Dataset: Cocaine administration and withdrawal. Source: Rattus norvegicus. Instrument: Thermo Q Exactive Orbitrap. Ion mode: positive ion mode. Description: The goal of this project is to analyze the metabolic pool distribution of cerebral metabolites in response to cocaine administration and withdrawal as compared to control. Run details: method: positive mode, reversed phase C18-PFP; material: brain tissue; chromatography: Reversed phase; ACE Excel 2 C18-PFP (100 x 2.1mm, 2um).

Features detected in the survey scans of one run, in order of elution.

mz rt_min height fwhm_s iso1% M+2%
829.7 2.87 6.5e4 3 - -
806.1 2.87 4.9e4 3 - -
484.8 2.87 4.5e4 3 - -
537.7 2.87 4.0e4 4 - -
623.8 2.88 1.1e5 1 - -
594.9 2.88 7.9e4 3 43 -
658.3 2.88 6.6e4 3 38 -
538.2 2.88 6.5e4 3 - -
359.2 2.88 5.3e4 3 - -
728.6 2.88 5.3e4 2 - -
621.9 2.88 4.8e4 3 - -
760.7 2.88 3.9e4 4 - -
901.7 2.88 3.5e4 7 - -
835.2 2.88 3.5e4 4 - -
474.2 2.89 1.4e5 4 - -
651.3 2.89 9.0e4 3 - -
546.8 2.89 8.5e4 3 - -
518.7 2.89 7.0e4 3 - -
717.5 2.89 6.5e4 4 - -
742.0 2.89 4.3e4 5 - -
607.3 2.89 3.9e4 2 - -
730.6 2.89 3.3e4 1 - -
601.8 2.89 3.2e4 3 - -
668.2 2.89 3.2e4 7 - -
591.9 2.89 1.3e5 3 - -
474.0 2.89 1.1e5 3 - -
570.6 2.89 1.1e5 3 - -
657.8 2.89 8.8e4 3 - -
888.4 2.89 8.4e4 2 - -
811.1 2.89 7.8e4 4 - -
314.2 2.89 6.7e4 2 - -
760.4 2.89 5.3e4 4 - -
641.4 2.89 5.2e4 2 - -
606.1 2.89 4.8e4 2 - -
686.6 2.89 4.7e4 3 - -
677.8 2.89 3.8e4 2 - -
873.8 2.89 3.7e4 2 - -
777.4 2.89 3.6e4 6 - -
699.0 2.89 3.4e4 2 - -
445.2 2.90 1.1e5 2 30 -
645.4 2.90 6.8e4 4 - -
677.4 2.90 4.6e4 4 - -
678.5 2.90 3.9e4 3 - -
991.8 2.90 3.5e4 3 - -
622.4 2.90 3.2e4 2 - -
926.6 2.90 3.1e4 4 - -
669.6 2.91 1.3e5 2 35 -
661.7 2.91 9.3e4 2 34 -
667.3 2.91 9.3e4 2 - -
821.9 2.91 6.4e4 4 - -
665.7 2.91 1.5e5 3 39 -
617.2 2.91 9.4e4 3 - -
468.5 2.91 8.8e4 3 - -
634.3 2.91 7.2e4 4 - -
822.8 2.91 6.3e4 3 - -
695.1 2.91 4.8e4 4 - -
500.5 2.91 4.2e4 3 - -
860.5 2.91 4.2e4 4 - -
469.1 2.91 3.8e4 3 - -
715.1 2.91 3.1e4 3 - -
373.1 2.92 1.4e5 4 23 -
831.4 2.92 1.2e5 2 28 -
596.6 2.92 1.1e5 2 - -
567.1 2.92 1.0e5 3 - -
973.3 2.92 9.7e4 2 - -
901.3 2.92 8.5e4 4 - -
756.1 2.92 7.8e4 1 - -
687.3 2.92 6.3e4 3 - -
823.6 2.92 5.8e4 4 - -
852.1 2.92 5.4e4 3 - -
824.5 2.92 5.1e4 2 - -
700.0 2.92 4.9e4 3 - -
689.1 2.92 4.3e4 4 - -
809.8 2.92 4.2e4 2 - -
858.7 2.92 4.1e4 2 - -
662.4 2.92 4.0e4 2 - -
647.6 2.92 3.2e4 6 - -
835.5 2.92 3.2e4 2 - -
646.4 2.92 3.1e4 7 - -
656.4 2.93 4.9e4 6 - -
694.1 2.93 4.4e4 6 - -
644.2 2.93 4.2e4 4 - -
829.0 2.93 4.1e4 4 - -
698.5 2.93 3.4e4 2 - -
716.3 2.93 3.4e4 3 - -
540.8 2.93 1.3e5 3 - -
513.8 2.93 1.1e5 4 - -
935.6 2.93 7.7e4 4 - -
820.7 2.93 6.8e4 3 - -
892.6 2.93 5.5e4 2 - -
849.9 2.93 5.4e4 4 - -
656.8 2.93 4.9e4 4 - -
833.8 2.93 3.9e4 4 - -
785.1 2.93 3.8e4 3 - -
980.8 2.93 3.8e4 3 - -
956.3 2.93 3.6e4 3 - -
759.6 2.93 3.5e4 5 - -
490.6 2.94 1.5e5 2 25 -
486.7 2.94 1.4e5 2 - -
727.0 2.94 1.0e5 2 40 -
